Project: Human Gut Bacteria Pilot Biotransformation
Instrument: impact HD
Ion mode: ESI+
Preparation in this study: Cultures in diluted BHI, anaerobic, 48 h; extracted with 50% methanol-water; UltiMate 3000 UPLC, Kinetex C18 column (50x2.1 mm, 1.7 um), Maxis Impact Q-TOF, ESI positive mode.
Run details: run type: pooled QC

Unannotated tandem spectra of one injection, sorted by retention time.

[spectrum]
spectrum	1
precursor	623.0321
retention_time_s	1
[289.926] 6
[331.940] 7
[351.946] 7
[353.941] 4
[393.961] 18
[413.968] 11
[415.963] 12
[455.980] 14
[457.978] 6
[475.987] 18
[477.984] 30
[540.003] 80
[541.006] 11
[558.014] 32
[559.014] 4
[623.032] 100

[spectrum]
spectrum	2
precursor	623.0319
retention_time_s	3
[289.926] 5
[331.939] 8
[351.946] 7
[353.947] 5
[393.960] 14
[413.967] 10
[415.963] 11
[455.980] 14
[457.978] 4
[475.987] 19
[477.984] 33
[478.986] 4
[540.002] 78
[541.005] 11
[558.014] 27
[559.015] 4
[623.031] 100

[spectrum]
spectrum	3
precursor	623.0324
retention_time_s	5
[289.926] 4
[329.945] 4
[331.939] 8
[351.946] 6
[393.960] 17
[413.967] 12
[415.963] 13
[455.981] 14
[457.977] 6
[475.989] 17
[477.984] 33
[540.004] 84
[541.005] 9
[558.014] 27
[559.017] 4
[623.032] 100

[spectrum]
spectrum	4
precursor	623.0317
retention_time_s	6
[289.925] 5
[331.938] 8
[351.947] 6
[393.962] 16
[413.967] 11
[415.964] 12
[455.980] 14
[457.976] 4
[475.989] 17
[477.984] 31
[540.003] 81
[541.006] 8
[558.014] 29
[623.032] 100

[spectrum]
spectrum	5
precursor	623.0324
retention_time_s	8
[289.925] 4
[331.940] 8
[351.946] 5
[353.943] 5
[393.960] 15
[413.967] 11
[415.965] 9
[455.981] 15
[457.976] 5
[475.988] 15
[477.984] 30
[540.004] 80
[541.004] 9
[558.015] 30
[559.017] 4
[623.032] 100

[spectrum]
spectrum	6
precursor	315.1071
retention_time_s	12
[97.016] 2
[98.929] 13
[104.989] 47
[105.994] 2
[116.945] 5
[134.958] 4
[149.024] 100
[150.026] 13
[194.971] 10
[212.986] 5
[215.036] 2
[233.051] 2
[247.066] 3
[256.944] 2
[274.960] 4
[292.966] 7

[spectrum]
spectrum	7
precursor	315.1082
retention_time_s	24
[98.931] 10
[104.989] 29
[105.990] 2
[116.944] 4
[134.959] 3
[149.024] 100
[150.029] 5
[152.974] 2
[176.958] 3
[194.938] 2
[194.973] 2
[214.936] 2
[233.043] 2
[251.094] 2
[256.943] 2
[274.967] 2
[292.967] 4
[310.984] 2

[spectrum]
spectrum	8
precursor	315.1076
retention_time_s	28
[98.928] 17
[104.990] 35
[105.992] 4
[116.944] 6
[148.956] 2
[149.024] 100
[150.028] 10
[152.972] 3
[176.952] 2
[192.932] 2
[194.972] 3
[208.934] 2
[212.985] 4
[232.945] 2
[233.043] 4
[274.953] 3
[292.970] 13

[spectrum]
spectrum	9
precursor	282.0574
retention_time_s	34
[98.929] 19
[116.944] 6
[134.958] 8
[176.986] 3
[182.030] 30
[183.035] 6
[210.027] 26
[210.065] 30
[211.031] 8
[211.069] 3
[238.063] 100
[239.066] 14
[240.070] 3
[282.059] 25

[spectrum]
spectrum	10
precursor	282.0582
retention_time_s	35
[98.930] 12
[99.938] 4
[116.943] 3
[127.035] 3
[134.958] 5
[152.971] 4
[162.987] 3
[182.030] 21
[183.036] 7
[196.997] 3
[210.027] 28
[210.066] 35
[211.031] 10
[211.072] 3
[238.063] 100
[239.068] 15
[282.057] 26

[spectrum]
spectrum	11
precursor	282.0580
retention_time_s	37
[98.932] 11
[99.934] 4
[116.944] 5
[117.948] 4
[123.039] 4
[134.960] 10
[138.952] 4
[148.992] 6
[152.971] 4
[158.942] 7
[161.105] 4
[167.013] 4
[181.005] 5
[182.029] 23
[183.032] 6
[210.028] 44
[210.067] 19
[211.027] 10
[211.065] 5
[214.999] 6
[238.063] 100
[239.066] 19
[240.067] 5
[282.058] 30

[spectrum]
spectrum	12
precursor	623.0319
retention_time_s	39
[289.925] 5
[331.939] 8
[351.948] 7
[393.961] 18
[395.957] 4
[413.966] 11
[415.963] 10
[455.982] 15
[457.976] 4
[475.989] 16
[477.984] 31
[478.982] 4
[540.003] 81
[541.008] 9
[558.015] 31
[623.032] 100

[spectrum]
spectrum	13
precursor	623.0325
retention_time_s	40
[289.924] 5
[331.939] 7
[351.948] 7
[393.960] 15
[413.969] 10
[415.963] 10
[455.981] 13
[457.975] 5
[475.988] 20
[477.983] 30
[478.980] 3
[540.003] 76
[541.005] 8
[558.016] 28
[623.032] 100

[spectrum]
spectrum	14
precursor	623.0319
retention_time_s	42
[289.924] 6
[331.939] 9
[351.945] 6
[353.942] 5
[393.960] 13
[413.967] 10
[415.965] 12
[455.982] 14
[457.977] 5
[475.986] 17
[477.983] 29
[540.002] 81
[541.005] 11
[558.013] 27
[623.032] 100

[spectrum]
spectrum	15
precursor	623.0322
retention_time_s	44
[289.926] 5
[331.940] 7
[351.948] 6
[353.942] 5
[393.960] 14
[413.968] 9
[415.964] 11
[455.981] 13
[457.978] 4
[475.987] 18
[477.984] 33
[540.003] 81
[541.005] 9
[558.015] 31
[623.032] 100

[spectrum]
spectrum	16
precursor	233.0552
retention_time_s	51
[90.900] 10
[98.930] 16
[104.987] 6
[105.023] 6
[112.948] 5
[116.944] 9
[130.922] 11
[132.919] 49
[134.958] 11
[142.916] 10
[148.932] 6
[149.934] 6
[150.934] 100
[151.932] 7
[167.939] 9
[168.946] 7
[173.927] 6
[193.007] 5

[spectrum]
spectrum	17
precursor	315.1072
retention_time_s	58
[98.929] 11
[104.989] 42
[105.991] 5
[116.945] 3
[132.918] 2
[134.956] 3
[149.024] 100
[150.027] 12
[152.973] 4
[176.962] 2
[190.924] 2
[194.970] 5
[212.990] 2
[214.997] 2
[231.032] 2
[232.942] 3
[274.955] 4
[292.968] 14

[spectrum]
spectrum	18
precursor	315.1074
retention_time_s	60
[98.931] 5
[104.989] 32
[105.993] 2
[116.944] 6
[123.079] 2
[134.958] 5
[149.024] 100
[150.029] 12
[152.971] 2
[176.955] 2
[194.969] 2
[212.981] 3
[219.058] 2
[250.947] 2
[252.950] 2
[256.949] 1
[274.958] 3
[292.969] 8

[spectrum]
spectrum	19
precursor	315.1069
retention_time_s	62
[98.928] 7
[104.989] 34
[105.994] 2
[116.943] 6
[134.958] 3
[149.024] 100
[150.027] 10
[193.012] 2
[194.975] 3
[212.986] 1
[215.034] 2
[274.956] 3
[292.968] 8

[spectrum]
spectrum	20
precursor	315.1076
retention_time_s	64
[95.041] 2
[98.929] 11
[104.989] 42
[105.993] 5
[116.945] 7
[134.957] 3
[149.024] 100
[150.028] 13
[151.032] 3
[152.972] 4
[178.969] 2
[194.968] 4
[247.016] 2
[247.065] 2
[274.955] 2
[292.970] 4

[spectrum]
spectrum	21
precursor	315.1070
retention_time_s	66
[52.030] 2
[98.929] 9
[104.989] 54
[105.993] 4
[116.944] 7
[134.957] 5
[149.024] 100
[150.028] 10
[151.027] 2
[152.972] 6
[176.958] 3
[190.925] 2
[194.969] 4
[215.032] 2
[230.050] 2
[233.051] 4
[274.958] 3
[292.971] 6

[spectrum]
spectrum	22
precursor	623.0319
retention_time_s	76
[289.925] 5
[331.940] 6
[351.947] 6
[353.943] 4
[393.959] 15
[413.968] 11
[415.965] 12
[455.979] 14
[457.978] 5
[475.989] 16
[477.984] 31
[478.982] 4
[540.003] 82
[541.005] 8
[558.014] 29
[623.032] 100

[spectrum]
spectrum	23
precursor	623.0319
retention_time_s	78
[289.925] 6
[331.940] 11
[351.947] 9
[353.942] 4
[393.961] 17
[413.968] 12
[415.964] 12
[455.982] 16
[457.979] 7
[475.986] 17
[477.983] 33
[540.002] 85
[541.005] 10
[558.014] 28
[623.032] 100

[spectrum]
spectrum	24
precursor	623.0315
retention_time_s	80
[289.925] 5
[331.939] 10
[351.947] 6
[353.943] 4
[393.961] 14
[413.967] 11
[415.963] 11
[455.982] 14
[457.978] 4
[475.987] 18
[477.983] 33
[540.003] 85
[541.005] 11
[558.014] 32
[623.032] 100

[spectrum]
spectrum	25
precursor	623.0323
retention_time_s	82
[289.926] 5
[329.942] 4
[331.940] 7
[351.946] 6
[353.943] 4
[393.959] 19
[413.968] 11
[415.961] 11
[455.981] 14
[475.987] 18
[477.984] 32
[540.003] 84
[541.006] 9
[558.015] 28
[623.033] 100

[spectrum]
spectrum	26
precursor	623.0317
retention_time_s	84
[289.925] 4
[331.939] 8
[351.947] 7
[353.942] 4
[393.961] 16
[413.968] 9
[415.963] 11
[455.980] 15
[457.974] 6
[475.988] 17
[477.984] 30
[540.003] 71
[541.006] 9
[558.015] 28
[559.015] 3
[623.032] 100

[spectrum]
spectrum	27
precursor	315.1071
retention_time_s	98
[98.929] 13
[104.989] 24
[105.993] 3
[116.944] 6
[134.961] 2
[149.023] 100
[150.027] 7
[152.974] 2
[172.914] 2
[176.963] 3
[194.970] 4
[205.002] 2
[208.937] 2
[233.045] 2
[251.018] 2
[256.943] 2
[274.952] 4
[292.971] 8
[306.921] 2

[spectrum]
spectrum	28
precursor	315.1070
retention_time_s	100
[98.930] 5
[104.989] 34
[105.992] 4
[116.945] 7
[134.958] 3
[149.024] 100
[150.028] 11
[176.958] 4
[190.930] 2
[194.976] 5
[215.032] 4
[229.016] 2
[233.046] 4
[235.100] 2
[247.064] 2
[274.954] 4
[292.970] 13

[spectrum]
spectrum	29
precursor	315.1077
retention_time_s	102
[98.930] 11
[104.988] 28
[116.944] 5
[134.958] 5
[135.078] 2
[149.024] 100
[150.026] 8
[151.032] 3
[166.915] 2
[173.920] 2
[233.043] 3
[247.067] 2
[252.950] 2
[256.944] 3
[274.960] 2
[292.967] 10

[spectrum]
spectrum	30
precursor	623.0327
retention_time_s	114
[289.924] 4
[331.939] 9
[351.949] 8
[353.944] 4
[393.960] 19
[413.969] 12
[415.964] 10
[455.981] 18
[457.977] 4
[475.988] 17
[477.984] 32
[540.003] 82
[541.008] 10
[558.016] 28
[559.017] 5
[623.032] 100

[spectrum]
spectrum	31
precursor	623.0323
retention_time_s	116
[289.927] 5
[331.939] 9
[351.946] 6
[353.944] 5
[393.960] 14
[413.968] 9
[415.964] 10
[455.981] 14
[457.977] 5
[475.987] 16
[477.983] 32
[540.003] 81
[541.006] 9
[558.015] 28
[623.032] 100

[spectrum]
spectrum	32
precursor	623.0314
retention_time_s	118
[269.915] 4
[289.925] 5
[331.939] 8
[351.947] 7
[353.943] 4
[393.960] 19
[413.969] 12
[415.965] 10
[455.980] 15
[457.976] 4
[475.987] 20
[477.984] 31
[478.984] 4
[540.003] 86
[541.005] 9
[558.015] 29
[623.033] 100

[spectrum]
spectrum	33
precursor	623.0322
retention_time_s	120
[289.926] 5
[331.940] 8
[351.947] 6
[373.952] 4
[393.961] 17
[413.969] 9
[415.963] 11
[455.980] 15
[457.976] 5
[475.987] 18
[477.984] 32
[540.003] 80
[541.006] 9
[558.015] 31
[623.032] 100

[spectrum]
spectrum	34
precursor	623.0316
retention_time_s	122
[289.925] 4
[331.942] 7
[351.947] 6
[393.960] 15
[413.967] 10
[415.964] 12
[455.981] 14
[475.989] 17
[477.984] 32
[540.003] 81
[541.006] 7
[558.014] 28
[623.031] 100

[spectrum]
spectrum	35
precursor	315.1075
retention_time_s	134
[98.930] 15
[104.989] 36
[105.993] 6
[116.943] 6
[134.958] 5
[149.024] 100
[150.028] 9
[152.972] 2
[172.964] 2
[194.972] 3
[208.938] 2
[215.030] 2
[232.944] 2
[239.076] 2
[250.955] 2
[274.955] 5
[292.970] 14
[296.076] 3

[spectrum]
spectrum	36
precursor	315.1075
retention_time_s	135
[98.930] 11
[104.989] 46
[105.994] 4
[116.946] 5
[134.956] 6
[149.024] 100
[150.026] 9
[152.973] 4
[176.956] 4
[208.929] 2
[209.956] 2
[214.997] 2
[233.047] 4
[234.940] 2
[238.061] 3
[251.092] 2
[256.946] 3
[274.955] 5
[292.966] 8
[296.075] 3

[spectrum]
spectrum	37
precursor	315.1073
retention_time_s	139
[98.929] 9
[104.988] 33
[105.991] 2
[116.945] 4
[134.960] 3
[149.024] 100
[150.029] 15
[150.992] 2
[176.965] 2
[190.929] 2
[191.946] 2
[194.973] 2
[212.989] 2
[214.929] 2
[233.044] 2
[236.044] 1
[252.952] 2
[274.954] 4
[292.966] 5

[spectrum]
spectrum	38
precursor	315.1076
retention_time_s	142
[98.930] 11
[104.989] 41
[105.991] 2
[116.944] 7
[149.024] 100
[150.029] 12
[163.078] 2
[194.970] 3
[203.008] 2
[208.934] 3
[214.958] 2
[229.048] 2
[255.035] 2
[256.942] 3
[274.958] 4
[290.932] 2
[292.972] 8

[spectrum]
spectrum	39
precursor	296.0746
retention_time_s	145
[71.900] 2
[95.037] 2
[98.929] 13
[116.944] 5
[132.920] 2
[134.957] 4
[150.933] 2
[152.970] 3
[168.047] 7
[194.972] 4
[196.944] 2
[200.041] 3
[201.048] 2
[209.955] 3
[212.984] 2
[214.996] 3
[227.027] 2
[228.077] 3
[236.047] 36
[237.054] 8
[239.056] 2
[240.044] 4
[268.042] 25
[268.076] 5
[269.044] 4
[296.075] 100

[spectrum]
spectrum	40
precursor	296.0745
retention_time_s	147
[98.929] 8
[116.942] 3
[130.961] 1
[132.919] 2
[134.957] 3
[150.933] 2
[152.971] 2
[167.040] 1
[168.048] 6
[176.957] 3
[180.052] 5
[191.945] 3
[194.972] 4
[200.044] 6
[208.042] 1
[209.953] 1
[212.031] 1
[212.986] 2
[214.994] 2
[225.047] 1
[228.076] 2
[236.047] 26
[237.051] 4
[238.064] 2
[240.048] 2
[268.041] 18
[268.074] 3
[269.041] 4
[296.075] 100
